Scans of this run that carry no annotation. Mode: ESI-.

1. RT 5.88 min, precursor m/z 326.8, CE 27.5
mz: [309.3,283.3,183.1,184.0,291.3,307.2,281.5,297.5,185.0,325.2]
int: [10000,1179,596,334,328,322,294,282,266,224]

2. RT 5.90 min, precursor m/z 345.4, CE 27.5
mz: [313.3,314.3,331.3]
int: [10000,2428,547]

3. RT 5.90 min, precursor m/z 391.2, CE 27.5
mz: [299.2,317.1,273.3]
int: [10000,5142,235]

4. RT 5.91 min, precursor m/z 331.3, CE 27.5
mz: [313.2,314.2,331.2]
int: [10000,2385,416]

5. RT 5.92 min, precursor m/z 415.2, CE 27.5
mz: [341.1,323.2,400.4,297.2,371.3,149.1]
int: [10000,9526,2891,1350,684,508]

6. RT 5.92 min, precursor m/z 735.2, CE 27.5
mz: [588.5,614.5,673.7,643.6,690.1,659.6]
int: [10000,1261,491,439,251,246]

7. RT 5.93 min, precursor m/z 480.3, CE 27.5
mz: [409.4,424.3,408.5,423.3,425.2,437.4,421.3]
int: [10000,6860,1508,807,601,410,316]

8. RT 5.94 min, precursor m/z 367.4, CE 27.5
mz: [349.4,350.4,310.2,323.2,311.2,352.3,351.3,333.3,353.2,339.4,336.2,360.9,324.9,274.2]
int: [10000,3643,2404,1729,1466,1411,1229,1061,914,687,536,442,439,398]

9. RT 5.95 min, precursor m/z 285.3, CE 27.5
mz: [267.2,174.1,268.2,201.1,189.2,159.1,161.0,265.3,123.0,82.9,257.3,175.1,149.1,163.2]
int: [10000,7134,1930,1886,944,913,890,764,606,397,392,330,316,294]

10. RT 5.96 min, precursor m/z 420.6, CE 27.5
mz: [403.3,387.3,327.2,329.3,392.4,378.3,402.3,401.3,393.5,363.2,389.3,391.2,328.6,345.4]
int: [10000,3870,3188,2937,2505,2357,2253,2031,1943,1710,1594,1589,1514,1501]

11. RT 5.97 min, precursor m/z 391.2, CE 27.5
mz: [299.2,317.1,273.3]
int: [10000,4316,220]

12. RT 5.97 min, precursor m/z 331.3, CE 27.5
mz: [313.3,314.3,331.3]
int: [10000,2578,452]

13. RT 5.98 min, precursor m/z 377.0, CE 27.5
mz: [303.2,259.3,285.3]
int: [10000,9980,2549]

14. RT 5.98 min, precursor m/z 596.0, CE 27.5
mz: [435.3,505.4,463.3,506.4,464.3,577.6,579.6,578.6,461.3,550.7,567.4,596.4,575.3,558.8]
int: [10000,5952,4912,3652,1448,765,761,676,666,554,524,459,342,318]

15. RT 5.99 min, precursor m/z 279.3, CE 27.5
mz: [261.2,262.3,259.3,279.3,243.2]
int: [10000,1552,341,341,305]

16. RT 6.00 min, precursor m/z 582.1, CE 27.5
mz: [435.2,461.4]
int: [10000,534]

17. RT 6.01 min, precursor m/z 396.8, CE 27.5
mz: [369.4,368.7,352.2,367.3,353.3,366.4,351.4,379.2,370.3,363.9,357.1,339.5,279.3,377.2]
int: [10000,8364,7275,6821,5918,5894,5493,5405,3464,3157,3120,3101,2910,2847]

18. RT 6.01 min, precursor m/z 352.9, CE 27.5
mz: [337.2,336.2,295.0,335.4,324.3,325.3,334.4,347.2,320.3,251.2,338.0,267.2,225.2,210.1]
int: [10000,5343,3630,3373,2733,2673,1583,1555,1528,1442,1283,1186,1109,988]

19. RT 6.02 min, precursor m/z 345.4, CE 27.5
mz: [313.3,314.3,331.3]
int: [10000,2332,515]

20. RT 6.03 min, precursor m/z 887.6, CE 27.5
mz: [581.3,419.2,283.4,305.2,603.3,582.3,599.3,297.1,420.2,441.3,284.2,604.3,306.3,600.4]
int: [10000,6675,5405,2671,2563,2441,2129,1272,1051,1020,900,566,476,366]

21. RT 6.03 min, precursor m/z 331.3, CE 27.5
mz: [313.3,314.3,331.2]
int: [10000,2119,471]

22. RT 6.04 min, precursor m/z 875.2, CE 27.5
mz: [741.6,742.7,743.7,728.6]
int: [10000,5874,1904,263]

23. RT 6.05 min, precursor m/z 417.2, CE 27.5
mz: [343.3,325.3]
int: [10000,2847]

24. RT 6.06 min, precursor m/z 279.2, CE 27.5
mz: [261.2,262.3,260.5,234.2,243.3]
int: [10000,729,558,386,202]

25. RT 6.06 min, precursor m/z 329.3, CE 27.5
mz: [285.3,311.3,231.2,286.3,312.3,251.2]
int: [10000,1768,759,550,418,260]

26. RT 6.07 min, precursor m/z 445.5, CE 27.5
mz: [313.3,415.4,314.2,427.4,416.5,191.0,295.3,331.3,428.4]
int: [10000,3108,2244,1445,1011,928,434,369,356]

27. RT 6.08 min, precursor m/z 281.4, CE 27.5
mz: [263.1,262.2,281.2,264.3,253.0,207.8,251.0,236.1,249.1,213.2,237.1,248.3,222.2,266.1]
int: [10000,9761,7656,1753,1324,960,769,763,721,699,684,628,471,436]

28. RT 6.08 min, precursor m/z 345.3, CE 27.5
mz: [313.3,314.3,331.3]
int: [10000,2070,505]

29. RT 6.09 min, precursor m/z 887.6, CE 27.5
mz: [581.3,419.3,283.3,603.2,305.2,599.4,582.4,297.1,420.3,441.2,284.3,600.4,604.4,306.2]
int: [10000,6514,6245,2913,2487,2355,2078,1312,861,683,665,625,457,439]

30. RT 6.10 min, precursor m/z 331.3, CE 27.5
mz: [313.2,314.2,331.3]
int: [10000,1901,361]

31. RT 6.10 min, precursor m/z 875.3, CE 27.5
mz: [741.7,742.7,743.7,728.7]
int: [10000,5605,1964,1018]

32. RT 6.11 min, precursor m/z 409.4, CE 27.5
mz: [335.3,336.3,391.3,352.3,392.3,394.3,349.3]
int: [10000,2460,1450,538,341,329,240]

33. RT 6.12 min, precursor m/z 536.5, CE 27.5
mz: [506.6,336.3,311.3,310.3,504.5,507.6,352.4,337.4,207.2,505.7,488.5,293.3,312.5,518.4]
int: [10000,9644,6182,4683,3259,2793,2407,2108,1782,1586,1266,1194,945,737]

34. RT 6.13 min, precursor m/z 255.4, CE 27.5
mz: [255.2,237.2,236.2,211.1,121.1,199.0,222.0,193.0,192.1,183.0,226.1,170.0,179.1,227.1]
int: [10000,1187,635,627,255,193,160,156,151,151,139,133,126,114]

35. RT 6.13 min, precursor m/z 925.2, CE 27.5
mz: [837.3,663.2,838.2,487.3,664.2,863.6,903.3,904.1,494.2]
int: [10000,3442,1930,911,661,572,419,413,258]

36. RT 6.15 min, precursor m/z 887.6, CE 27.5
mz: [581.3,419.3,283.3,599.4,582.4,603.3,305.2,441.2,284.4,297.1,420.2,604.4,306.3,437.4]
int: [10000,6377,5713,2581,2473,2267,2001,1068,1030,1011,938,518,361,334]

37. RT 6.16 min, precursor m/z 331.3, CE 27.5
mz: [313.3,314.3,331.3]
int: [10000,1521,296]

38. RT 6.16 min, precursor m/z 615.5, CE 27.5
mz: [361.3,253.2,362.4,254.3,221.1,494.5,273.2]
int: [10000,4771,2039,549,289,237,223]

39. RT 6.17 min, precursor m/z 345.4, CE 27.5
mz: [313.3,314.2,331.2]
int: [10000,1514,368]

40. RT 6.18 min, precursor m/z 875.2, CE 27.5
mz: [741.7,742.7,743.6]
int: [10000,5713,2612]

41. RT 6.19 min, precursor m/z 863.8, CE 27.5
mz: [540.2,823.3,824.1,833.5,822.2,708.2,541.4,581.4,846.2,709.3,690.3,832.5,841.3,710.5]
int: [10000,5010,4993,3647,3525,3359,3164,2803,2671,2231,2075,2056,1927,1617]

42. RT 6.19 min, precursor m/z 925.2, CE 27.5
mz: [837.2,663.2,838.0,487.2,903.7,664.2,863.6,494.4,697.4,894.4,776.6,864.5]
int: [10000,2886,1805,816,789,659,510,371,292,249,236,204]

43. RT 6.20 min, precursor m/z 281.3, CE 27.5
mz: [281.3,263.3,261.9,158.7,237.2,264.2,260.2,253.2,96.9,245.3,126.2,251.2,111.0,95.1]
int: [10000,8525,2461,1006,816,807,764,467,465,456,311,299,231,227]

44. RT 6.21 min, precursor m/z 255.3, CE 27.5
mz: [255.2,237.2,240.2,92.7,211.2,224.1,236.1,238.2,139.3,209.1,221.9,212.3]
int: [10000,1917,275,217,170,130,123,121,119,81,58,56]

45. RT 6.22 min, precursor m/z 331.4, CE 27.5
mz: [313.3,314.3,331.3]
int: [10000,1823,350]

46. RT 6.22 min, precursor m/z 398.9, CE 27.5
mz: [331.6,330.9,281.5,355.8,280.1,326.0,380.2,291.7,370.1,285.1,279.2,327.6,371.5,383.4]
int: [10000,3723,3433,3423,2539,1821,1732,1501,1276,1260,1205,1109,1046,909]

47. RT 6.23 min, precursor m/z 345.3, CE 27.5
mz: [313.4,314.3,331.4]
int: [10000,2133,523]

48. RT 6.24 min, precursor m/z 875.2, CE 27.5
mz: [741.7,742.7,743.8,728.6,843.1]
int: [10000,5898,1803,559,223]

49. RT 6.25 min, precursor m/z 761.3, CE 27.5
mz: [627.6,628.6,629.6,614.5]
int: [10000,4441,1846,1782]

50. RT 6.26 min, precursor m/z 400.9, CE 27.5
mz: [400.8,294.9,295.9]
int: [10000,8525,297]

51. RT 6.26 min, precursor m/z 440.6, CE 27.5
mz: [400.9,378.7,334.8,401.9,377.6]
int: [10000,1278,731,391,353]

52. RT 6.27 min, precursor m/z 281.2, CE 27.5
mz: [236.7,263.4,281.3,251.2,262.2,237.5,251.9,192.8,264.2,266.1,220.0,248.0,170.2,249.2]
int: [10000,5601,4204,3723,3706,3545,3401,3228,1978,1864,1788,1741,1697,1494]

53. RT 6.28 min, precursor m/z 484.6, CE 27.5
mz: [441.0,400.8,463.1,378.9,442.1]
int: [10000,536,373,313,312]

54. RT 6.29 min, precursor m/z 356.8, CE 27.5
mz: [294.9,312.5,311.7,310.9,334.2,189.1,337.1,340.0,324.2,314.0,338.8]
int: [10000,9028,1920,1418,748,375,323,287,283,228,202]

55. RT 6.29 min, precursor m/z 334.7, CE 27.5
mz: [294.9]
int: [10000]

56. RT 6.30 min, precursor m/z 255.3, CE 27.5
mz: [255.3,237.1,238.0,210.9,227.1,212.1,184.0,240.7,157.3,236.1,153.2,193.4,196.9,168.2]
int: [10000,4087,1542,1117,922,488,436,399,352,303,261,241,228,211]

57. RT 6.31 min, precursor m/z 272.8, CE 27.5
mz: [228.9]
int: [10000]

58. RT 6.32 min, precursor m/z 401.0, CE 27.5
mz: [400.8,294.9,378.0,387.0,295.9,356.8,382.9]
int: [10000,7866,939,591,527,304,239]

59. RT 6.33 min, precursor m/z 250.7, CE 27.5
mz: [206.8,233.0,206.1,179.2,137.0,208.0,178.1,188.9,235.0,231.9,234.0,240.8,204.8,217.2]
int: [10000,3376,2101,1361,1129,734,729,721,545,530,490,469,457,450]

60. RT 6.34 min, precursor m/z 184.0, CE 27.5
mz: [139.1,88.9,165.0,166.0,140.0,141.0,109.1,155.2,93.4,151.0,166.9,68.8,154.4,56.9]
int: [10000,5698,3933,1198,970,927,867,807,768,703,547,467,458,418]

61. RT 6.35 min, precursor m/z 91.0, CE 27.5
mz: [91.0,71.0,59.0,89.0]
int: [10000,786,600,185]

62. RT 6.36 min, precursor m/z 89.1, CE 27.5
mz: [88.9,88.0]
int: [10000,637]

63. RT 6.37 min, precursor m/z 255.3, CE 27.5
mz: [236.8,255.2,237.8,210.9]
int: [10000,2142,681,375]

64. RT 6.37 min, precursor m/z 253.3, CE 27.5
mz: [235.0,253.2,243.8,233.9,236.1,160.8]
int: [10000,2272,1208,1067,246,230]

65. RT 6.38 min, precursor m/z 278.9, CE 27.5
mz: [234.8,260.9,259.8,278.9,270.0,268.9,271.1,257.0,232.0,250.1,179.2,206.7]
int: [10000,5293,775,682,595,594,343,311,225,222,222,209]

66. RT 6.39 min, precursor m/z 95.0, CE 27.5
mz: [94.9,93.9]
int: [10000,292]

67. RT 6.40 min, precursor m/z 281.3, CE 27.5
mz: [236.8,263.0,259.0,273.0,263.9,240.0,281.5,183.1,271.8,277.1,239.3,270.8,241.3,225.2]
int: [10000,6982,3274,2150,2037,1945,1735,966,936,906,861,550,489,486]

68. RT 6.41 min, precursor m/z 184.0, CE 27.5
mz: [138.9,164.9,89.0,155.1,111.0,152.9,120.9,96.8,69.0,140.1,166.1,123.0,113.0,157.1]
int: [10000,7104,3921,2512,2109,2062,1954,1836,1577,1230,1224,1212,953,812]

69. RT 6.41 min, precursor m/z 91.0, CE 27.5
mz: [91.0,70.9,59.0,88.9]
int: [10000,563,501,263]

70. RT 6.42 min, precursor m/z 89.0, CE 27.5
mz: [89.0,88.1]
int: [10000,349]

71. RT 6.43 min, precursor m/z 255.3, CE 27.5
mz: [236.9,255.1,238.0,235.9,211.2]
int: [10000,1893,768,316,285]

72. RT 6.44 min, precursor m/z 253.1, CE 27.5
mz: [234.9,252.9,233.8,235.9,244.1,209.0,222.9]
int: [10000,989,964,684,551,465,222]

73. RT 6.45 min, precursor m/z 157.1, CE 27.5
mz: [157.0,138.8,113.1,112.4,127.0,99.0,125.0,129.1,149.0,111.0,100.9,85.9,94.9]
int: [10000,1295,794,235,168,117,114,114,83,79,64,55,53]

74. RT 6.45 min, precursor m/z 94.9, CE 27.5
mz: [94.8]
int: [10000]

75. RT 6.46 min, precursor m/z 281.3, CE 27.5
mz: [263.1,237.0,272.2,271.2,260.0,281.0,264.1,258.7,262.2,269.1,178.9,272.9,258.1,223.7]
int: [10000,4282,3577,3379,2615,2195,1279,1248,1015,903,684,528,437,395]

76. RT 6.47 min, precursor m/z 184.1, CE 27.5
mz: [139.1,89.0,165.0,167.1,155.1,151.0,68.9,141.0,183.8,140.1,168.0,97.1,121.0,153.1]
int: [10000,9443,8843,3167,2145,2130,1859,1829,1741,1600,1476,1432,1116,1109]

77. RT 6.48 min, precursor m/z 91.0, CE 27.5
mz: [90.9,71.0,59.0,89.0]
int: [10000,748,621,493]

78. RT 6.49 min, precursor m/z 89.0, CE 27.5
mz: [88.9]
int: [10000]

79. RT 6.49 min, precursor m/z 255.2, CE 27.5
mz: [236.9,255.2,246.8,235.8,237.9,246.1,212.0]
int: [10000,2466,1052,667,618,381,202]

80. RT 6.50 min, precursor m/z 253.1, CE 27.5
mz: [234.9,253.0,234.0,236.0,230.8,244.1,209.1,230.0,238.0,233.0]
int: [10000,2705,1444,1257,645,561,501,388,319,251]

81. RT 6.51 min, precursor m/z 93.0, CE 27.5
mz: [93.1]
int: [10000]

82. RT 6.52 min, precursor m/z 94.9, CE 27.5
mz: [94.9,94.2]
int: [10000,869]

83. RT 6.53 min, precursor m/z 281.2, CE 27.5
mz: [262.9,272.1,259.7,258.5,236.8,271.0,264.6,272.9,263.8,261.9,250.5,184.0,235.4,281.5]
int: [10000,7061,4890,3313,3079,2375,2025,1759,1434,1342,983,763,527,518]

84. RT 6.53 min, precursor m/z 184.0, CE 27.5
mz: [139.1,164.9,166.0,88.9,139.9,174.5,155.1,152.7,156.5,141.1,97.0,123.1,101.1,91.8]
int: [10000,9946,4255,3987,2546,2422,1749,1471,1418,1378,1198,1013,737,704]

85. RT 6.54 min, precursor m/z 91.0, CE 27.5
mz: [91.0,71.0,88.9,59.1]
int: [10000,691,404,191]

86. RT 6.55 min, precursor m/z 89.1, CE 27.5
mz: [88.9]
int: [10000]

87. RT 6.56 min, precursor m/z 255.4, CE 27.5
mz: [237.0,255.3,245.7,246.9,237.9,236.0,226.1,211.1]
int: [10000,1570,1069,842,394,361,301,205]

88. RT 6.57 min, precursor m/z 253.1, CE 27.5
mz: [234.9,253.2,234.1,209.0,230.3,244.3,243.1,220.1,108.9]
int: [10000,2115,1692,749,687,582,460,361,234]

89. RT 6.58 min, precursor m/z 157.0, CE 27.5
mz: [157.1,112.9,139.0,112.0,99.1,111.0,138.1,94.6,128.0,71.0,101.0]
int: [10000,809,753,246,188,142,137,108,88,60,50]

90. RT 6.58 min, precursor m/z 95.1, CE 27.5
mz: [94.8,94.1]
int: [10000,829]

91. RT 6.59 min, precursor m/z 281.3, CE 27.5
mz: [237.0,281.1,263.0,272.8,96.9,241.1,271.7,264.2,210.3,236.0,254.6,224.1,237.9,265.0]
int: [10000,8701,8130,7651,4773,3689,2791,2625,2510,1600,1544,1331,1242,1216]

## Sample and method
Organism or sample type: Rattus norvegicus
Mass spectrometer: Thermo Q Exactive Orbitrap
Material: brain tissue
Method: negative mode, reversed phase C18-PFP
Sample: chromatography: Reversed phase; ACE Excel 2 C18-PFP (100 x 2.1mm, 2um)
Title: Cocaine administration and withdrawal
Accession: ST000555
